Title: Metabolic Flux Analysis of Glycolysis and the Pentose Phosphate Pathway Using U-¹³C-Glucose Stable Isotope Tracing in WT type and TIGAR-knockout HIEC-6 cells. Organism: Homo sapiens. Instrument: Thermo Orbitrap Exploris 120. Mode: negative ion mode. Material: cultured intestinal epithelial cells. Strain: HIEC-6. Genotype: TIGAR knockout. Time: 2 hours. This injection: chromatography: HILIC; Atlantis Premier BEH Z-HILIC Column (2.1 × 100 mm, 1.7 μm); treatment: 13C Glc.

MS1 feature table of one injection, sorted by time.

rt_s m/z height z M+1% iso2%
370 96.970 1.1e6 - - -
370 114.934 7.8e5 - - -
370 177.903 4.1e5 - - -
371 191.984 5.6e5 - - -
371 117.929 1.7e6 - - -
372 96.970 1.1e6 - - -
372 118.927 4.2e5 - - -
372 192.911 1.3e6 - - -
372 137.892 3.1e5 - - -
372 168.989 5.4e5 - - -
373 485.199 7.0e5 1 22 -
373 192.911 1.0e6 - - -
373 259.022 3.9e5 - - -
373 350.860 1.8e5 - - -
373 96.970 9.7e5 - - -
374 78.959 1.8e6 - - -
374 682.865 2.9e5 - - -
374 117.929 1.2e6 - - -
374 317.779 4.1e5 - - -
374 178.884 9.9e5 - - -
374 201.025 8.3e5 - - -
374 584.888 6.3e5 1 20 -
374 660.883 4.3e5 1 36 -
374 287.921 3.1e5 - - -
374 193.026 2.9e5 - - -
375 583.890 2.8e5 - - -
375 275.088 2.5e5 - - -
375 573.399 2.1e5 - - -
375 643.911 2.0e5 - - -
375 644.909 2.0e5 - - -
375 197.895 1.1e6 1 13 -
375 296.820 1.1e6 1 24 7
375 280.450 8.8e5 - - -
375 483.936 3.0e5 - - -
375 215.859 2.9e5 - - -
375 275.872 2.9e5 - - -
375 263.976 2.8e5 - - -
375 545.932 2.8e5 2 70 -
375 659.885 2.1e5 - - -
375 280.949 1.5e6 1 5 10
375 482.939 1.1e6 - - -
375 191.020 8.0e5 1 10 -
375 481.942 6.9e5 - - -
375 562.407 6.4e5 1 56 16
375 427.851 6.2e5 - - -
375 566.925 5.3e5 - - -
375 818.912 2.2e5 - - -
375 500.950 2.0e5 1 24 -
375 603.956 2.0e5 - - -
375 527.970 1.1e6 1 12 -
375 567.923 8.8e5 1 26 -
375 392.903 7.6e5 1 16 15
375 516.973 5.5e5 2 51 -
375 304.979 5.1e5 1 18 -
375 410.914 4.5e5 1 14 -
375 256.862 4.5e5 - - -
375 534.448 4.4e5 2 42 -
375 376.023 4.2e5 - - -
375 198.893 3.6e5 - - -
375 111.009 3.6e5 - - -
375 431.039 3.4e5 - - -
375 816.405 3.1e5 2 70 -
375 565.415 2.3e5 2 55 -
375 283.458 2.3e5 2 30 -
375 265.984 2.0e5 - - -
375 556.423 1.9e5 2 65 -
375 838.383 1.9e5 1 36 -
375 444.934 1.9e5 - - -
375 510.002 1.8e5 - - -
376 274.872 1.6e6 - - -
376 263.475 1.5e6 - - -
376 201.025 1.2e6 1 7 -
376 217.003 7.4e5 1 10 -
376 621.929 6.7e5 - - -
376 622.927 5.4e5 1 63 -
376 194.901 5.3e5 - - -
376 592.996 4.6e5 1 21 -
376 533.948 3.0e5 - - -
376 605.914 2.6e5 1 23 26
376 544.932 2.5e5 - - -
376 826.894 2.2e5 2 154 -
376 278.810 2.1e5 1 28 -
376 499.952 1.9e5 - - -
376 549.952 1.9e5 - - -
376 527.958 6.8e5 1 24 18
376 545.431 4.9e5 - - -
376 193.026 4.5e5 1 22 -
376 218.942 4.3e5 - - -
376 281.448 3.3e5 2 23 -
376 798.930 2.6e5 2 58 -
376 573.898 2.6e5 2 39 -
376 609.961 2.5e5 1 28 -
376 549.940 2.2e5 - - -
376 266.909 2.0e5 - - -
376 426.854 2.9e5 - - -
376 565.901 2.1e5 - - -
376 264.474 1.9e5 - - -
376 346.056 1.7e5 - - -
376 168.989 5.9e5 - - -
376 625.934 2.1e5 - - -
376 203.023 1.9e5 - - -
377 216.856 4.8e5 - - -
378 481.998 6.6e5 - - -
378 141.017 5.7e5 - - -
378 447.063 2.8e5 - - -
378 525.006 2.0e5 - - -
378 284.920 1.7e5 - - -
378 101.061 1.7e5 - - -
378 481.000 7.0e5 - - -
378 346.982 6.5e5 - - -
378 247.057 3.1e5 - - -
378 338.066 1.8e6 1 12 6
378 229.047 7.2e5 1 16 -
378 437.992 6.1e5 1 16 -
378 96.970 7.9e5 - - -
378 482.995 2.8e5 1 22 -
378 194.901 2.6e5 - - -
379 316.779 1.0e6 - - -
379 96.970 8.2e5 - - -
380 168.989 5.7e5 - - -
380 314.785 1.9e5 - - -
380 276.821 5.3e5 - - -
380 99.926 4.0e5 - - -
380 296.829 3.4e5 1 12 -
380 372.808 1.8e5 - - -
380 192.911 9.4e5 - - -
381 216.857 4.2e5 - - -
381 194.901 1.7e5 - - -
381 132.900 4.2e5 - - -
382 168.989 6.1e5 - - -
382 114.934 6.9e5 - - -
382 292.837 5.3e5 1 19 7
382 78.959 9.2e5 - - -
382 99.926 4.1e5 - - -
382 261.073 2.6e5 - - -
382 388.993 2.1e5 - - -
382 402.011 1.8e5 - - -
382 376.043 3.5e5 - - -
382 271.057 2.1e5 - - -
383 176.895 7.8e5 - - -
383 191.984 4.3e5 1 9 -
383 275.088 2.3e5 - - -
383 409.981 2.9e5 - - -
383 410.978 1.9e5 - - -
384 610.090 3.7e5 - - -
384 180.842 1.8e5 - - -
385 117.929 1.6e6 - - -
385 176.895 8.2e5 - - -
385 114.934 7.8e5 - - -
385 191.984 4.8e5 - - -
385 742.068 5.5e5 1 31 -
386 192.911 1.1e6 - - -
386 116.930 2.6e5 - - -
386 213.908 1.9e5 - - -
386 620.020 2.4e5 1 21 -
386 117.929 1.6e6 - - -
387 238.969 1.9e5 - - -
387 114.934 7.3e5 - - -
387 190.986 2.0e5 - - -
388 99.926 4.0e5 - - -
388 141.017 9.9e5 - - -
388 236.971 1.1e6 1 7 -
388 176.895 8.4e5 - - -
388 191.984 4.9e5 - - -
388 117.929 1.7e6 - - -
388 192.911 1.1e6 - - -
388 132.900 3.9e5 - - -
389 134.047 2.9e5 - - -
389 117.929 1.6e6 - - -
389 99.926 4.0e5 - - -
390 141.017 9.9e5 1 6 -
390 132.900 3.9e5 - - -
391 117.929 1.6e6 - - -
391 114.934 7.7e5 - - -
391 78.959 5.2e5 - - -
391 137.892 3.5e5 - - -
391 192.911 1.1e6 - - -
391 176.895 8.4e5 - - -
392 168.989 6.4e5 - - -
392 118.927 4.7e5 - - -
392 199.851 5.3e5 - - -
392 137.892 3.0e5 - - -
393 196.895 6.1e5 - - -
393 238.913 1.9e5 - - -
393 78.959 6.1e5 - - -
393 316.890 4.8e5 1 24 6
393 99.926 3.5e5 - - -
394 199.851 7.0e5 - - -
394 111.009 3.9e5 - - -
394 168.989 6.5e5 - - -
394 561.861 3.0e5 1 19 -
394 74.119 1.8e5 - - -
395 78.959 8.9e5 - - -
395 538.881 4.2e5 - - -
395 598.902 3.8e5 - - -
395 268.937 1.8e5 - - -
395 614.962 1.8e5 2 45 -
395 191.020 1.9e6 - - -
395 193.026 9.1e5 - - -
395 111.020 4.6e5 - - -
395 504.943 3.5e5 - - -
395 603.472 3.3e5 2 85 -
395 459.912 3.2e5 - - -
395 194.901 2.6e5 - - -
395 350.860 2.0e5 - - -
395 600.897 1.7e5 - - -
395 539.879 1.5e6 - - -
395 427.851 3.1e5 - - -
395 544.896 2.2e5 - - -
395 74.230 1.8e5 - - -
395 554.123 3.3e5 1 39 20
395 74.119 2.6e5 - - -
395 910.548 2.0e5 2 94 -
395 256.862 2.0e5 - - -
396 306.072 1.0e6 2 37 -
396 487.978 5.7e5 - - -
396 114.949 4.3e5 - - -
396 269.436 3.8e5 - - -
396 334.032 1.9e5 - - -
396 616.162 1.7e5 - - -
396 187.996 1.7e5 - - -
396 111.009 1.1e6 - - -
396 614.142 5.8e5 1 59 16
396 178.884 4.7e5 - - -
396 296.063 4.3e5 2 25 -
396 287.921 4.2e5 1 19 -
396 112.012 4.1e5 - - -
396 599.900 3.8e5 - - -
396 881.588 1.7e5 2 75 -
396 569.059 1.7e5 1 45 -
396 540.880 1.7e5 1 41 -
396 193.026 1.4e6 1 22 18
396 78.959 1.1e6 - - -
396 338.049 9.7e5 1 16 9
396 402.995 8.7e5 1 12 -
396 361.996 8.6e5 1 10 42
396 254.078 5.4e5 1 11 -
396 201.071 5.0e5 - - -
396 564.952 4.4e5 1 22 16
396 671.057 4.1e5 - - -
396 159.939 3.6e5 - - -
396 558.038 2.2e5 1 28 -
396 232.954 2.1e5 - - -
396 613.049 1.9e5 1 42 -
396 306.077 1.3e6 1 11 8
396 203.087 6.9e5 - - -
396 631.059 3.9e5 1 32 18
396 133.014 3.6e5 - - -
396 74.119 3.0e5 - - -
396 649.102 2.8e5 - - -
396 196.036 2.5e5 - - -
396 74.230 2.3e5 - - -
396 651.094 1.9e5 - - -
396 909.548 1.7e5 2 139 -
397 362.994 1.3e6 1 9 5
397 334.026 8.9e5 2 29 -
397 274.872 6.2e5 - - -
397 667.564 3.4e5 - - -
397 143.046 2.8e5 - - -
397 538.022 2.4e5 - - -
397 246.937 1.7e5 - - -
397 306.067 9.2e5 2 26 -
397 128.035 8.8e5 - - -
397 650.095 2.6e5 2 41 -
397 709.076 1.8e5 1 49 -
397 335.024 1.7e5 - - -
397 281.038 6.4e5 - - -
397 713.075 5.0e5 - - -
397 197.895 4.8e5 - - -
397 380.963 3.7e5 - - -
397 113.016 2.9e5 - - -
397 229.952 2.1e5 - - -
398 689.046 5.6e5 - - -
398 668.563 3.4e5 1 38 -
398 733.052 2.0e5 1 50 -
398 194.901 2.0e5 - - -
398 193.026 1.1e6 - - -
398 655.109 4.8e5 1 23 -
398 690.045 5.6e5 1 54 21
398 678.555 1.8e5 2 127 -
398 324.914 1.7e5 - - -
398 199.851 6.7e5 - - -
398 269.910 4.4e5 1 15 -
398 442.017 4.1e5 1 13 -
399 99.926 2.9e5 - - -
399 316.890 4.5e5 1 32 11
399 284.920 1.8e5 - - -
400 316.779 2.5e5 1 32 -
400 192.911 1.1e6 - - -
400 168.989 6.3e5 - - -
400 99.926 3.9e5 - - -
401 117.929 1.6e6 - - -
401 96.970 4.3e5 - - -
401 192.911 1.2e6 - - -
401 135.895 8.4e5 - - -
402 118.927 4.3e5 - - -
402 191.984 4.1e5 - - -
402 96.970 3.8e5 - - -
402 132.900 3.8e5 - - -
402 292.837 3.3e5 - - -
403 176.895 8.9e5 - - -
403 114.934 7.5e5 - - -
403 191.984 4.7e5 - - -
403 99.926 3.8e5 - - -
404 295.831 8.6e5 1 8 -
404 118.927 4.3e5 - - -
404 96.970 4.3e5 - - -
404 132.900 3.8e5 - - -
404 137.892 2.8e5 - - -
404 296.829 2.5e5 - - -
404 168.989 6.0e5 - - -
404 78.959 3.8e5 - - -
405 276.821 3.5e5 - - -
405 579.027 1.8e6 1 19 6
405 135.895 8.8e5 - - -
405 402.995 5.5e5 1 12 -
405 120.032 1.9e5 - - -
405 585.047 8.5e5 - - -
405 601.009 3.5e5 - - -
405 131.083 2.0e5 - - -
406 168.989 5.9e5 1 3 -
406 191.984 5.6e5 - - -
407 192.911 1.2e6 - - -
407 132.900 3.9e5 - - -
407 99.926 3.7e5 - - -
407 117.929 1.8e6 - - -
407 141.017 9.8e5 - - -
407 177.903 4.1e5 - - -
408 191.984 4.4e5 - - -
408 114.934 8.6e5 - - -
408 177.895 2.0e5 - - -
408 192.911 1.5e6 - - -
408 117.929 1.8e6 - - -
408 141.017 1.0e6 - - -
408 131.083 1.0e6 1 8 -
409 176.895 1.2e6 - - -
409 191.984 5.6e5 - - -
409 255.107 3.5e5 1 13 -
409 289.045 2.0e5 1 14 16
411 168.989 5.7e5 - - -
411 290.043 2.7e5 - - -
411 192.911 1.5e6 - - -
411 131.083 8.7e5 - - -
411 141.017 1.1e6 - - -
411 168.989 6.6e5 - - -
411 78.959 3.1e5 - - -
412 177.903 4.4e5 - - -
412 99.926 3.5e5 - - -
412 114.934 8.3e5 - - -
413 194.901 2.0e5 - - -
413 176.895 1.0e6 - - -
413 96.970 3.4e5 - - -
413 190.986 2.0e5 - - -
414 192.911 1.3e6 - - -
414 99.926 3.8e5 - - -
415 177.903 3.5e5 - - -
415 120.032 2.3e5 - - -
415 118.927 4.7e5 - - -
415 192.911 1.3e6 - - -
416 191.984 4.7e5 - - -
416 117.929 1.8e6 - - -
416 173.104 6.0e5 - - -
416 177.903 3.1e5 - - -
416 137.892 2.6e5 - - -
417 141.017 1.1e6 1 6 -
417 78.959 3.0e5 - - -
417 370.923 1.8e5 - - -
417 135.895 8.3e5 - - -
417 191.984 5.0e5 - - -
417 118.927 4.4e5 - - -
417 132.900 3.7e5 - - -
418 199.851 2.8e5 - - -
418 238.969 1.9e5 - - -
418 292.837 2.3e5 - - -
419 295.831 6.0e5 1 9 -
419 191.984 5.6e5 - - -
419 134.047 2.0e5 - - -
420 96.970 3.4e5 - - -
420 276.821 2.4e5 - - -
420 236.971 1.1e6 - - -
420 141.017 1.1e6 - - -
420 99.926 3.9e5 - - -
420 117.929 1.7e6 - - -
420 114.934 8.1e5 - - -
420 214.859 5.7e5 - - -
421 132.900 3.7e5 - - -
421 199.851 3.1e5 - - -
421 99.926 3.4e5 - - -
421 145.098 2.6e5 - - -
422 192.911 1.4e6 - - -
423 191.984 4.9e5 - - -
424 192.911 1.5e6 - - -
424 176.895 1.1e6 - - -
424 99.926 3.7e5 - - -
425 274.880 2.2e5 - - -
425 135.895 7.9e5 - - -
425 194.900 2.7e5 - - -
425 196.910 5.0e5 - - -
425 177.903 4.7e5 - - -
425 196.904 4.1e5 - - -
